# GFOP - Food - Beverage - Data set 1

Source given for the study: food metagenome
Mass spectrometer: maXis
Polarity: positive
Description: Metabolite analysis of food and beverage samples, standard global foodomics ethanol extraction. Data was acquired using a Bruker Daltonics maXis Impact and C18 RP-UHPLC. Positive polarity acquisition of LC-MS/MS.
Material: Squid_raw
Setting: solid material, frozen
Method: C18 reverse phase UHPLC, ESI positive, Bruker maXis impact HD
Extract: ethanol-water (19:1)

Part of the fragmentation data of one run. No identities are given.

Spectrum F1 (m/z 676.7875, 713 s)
mass_to_charge: [409.2643,661.7878,676.7872]
i: [5,9,100]

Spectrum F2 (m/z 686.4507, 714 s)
mass_to_charge: [670.7776,671.1207,671.4496,683.4313,686.4503]
i: [3,6,3,3,100]

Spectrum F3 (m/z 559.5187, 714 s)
mass_to_charge: [515.3256,559.5184]
i: [2,100]

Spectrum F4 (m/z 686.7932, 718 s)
mass_to_charge: [380.2512,394.2456,467.3062,475.2934,539.8472,559.5137,641.4352,651.7742,655.4356,670.7742,671.1152,671.4420,671.7784,681.8951,683.4374,683.9329,686.7964]
i: [1,1,1,2,1,2,1,1,1,1,4,2,2,1,2,1,100]

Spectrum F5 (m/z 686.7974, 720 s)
mass_to_charge: [186.1245,417.2458,423.2681,438.2844,505.3303,621.4281,670.7780,671.1202,671.4529,683.3882,683.4481,686.7979]
i: [1,1,1,1,1,1,2,1,1,1,2,100]

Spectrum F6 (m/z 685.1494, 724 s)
mass_to_charge: [135.0049,447.3020,458.3021,467.3159,481.3085,563.3773,671.4565,679.4615,683.4423]
i: [52,63,52,64,51,62,77,100,76]

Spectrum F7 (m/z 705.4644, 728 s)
mass_to_charge: [452.2815,686.8162,687.1364,687.4705,690.4711,690.7978,705.4656]
i: [3,5,5,4,5,3,100]

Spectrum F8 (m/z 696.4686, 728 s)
mass_to_charge: [559.5115,696.4679]
i: [5,100]

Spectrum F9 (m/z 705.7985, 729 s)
mass_to_charge: [568.3691,686.7976,687.1564,690.1201,690.4587,690.8039,691.1501,705.7996]
i: [2,3,2,7,4,3,3,100]

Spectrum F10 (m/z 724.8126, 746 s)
mass_to_charge: [685.4391,686.4411,706.1559,706.4825,709.4738,709.8066,710.1479,710.4837,724.8112]
i: [13,6,6,7,10,5,4,4,100]

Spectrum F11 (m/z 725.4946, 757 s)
mass_to_charge: [685.4333,705.4516,725.4926]
i: [11,5,100]

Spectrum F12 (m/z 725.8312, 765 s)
mass_to_charge: [447.2965,685.4391,686.4422,725.8332]
i: [2,7,3,100]

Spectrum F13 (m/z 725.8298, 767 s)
mass_to_charge: [467.3160,685.4338,686.4465,725.8306]
i: [2,4,3,100]

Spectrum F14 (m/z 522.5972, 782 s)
mass_to_charge: [520.5833,522.5966]
i: [4,100]
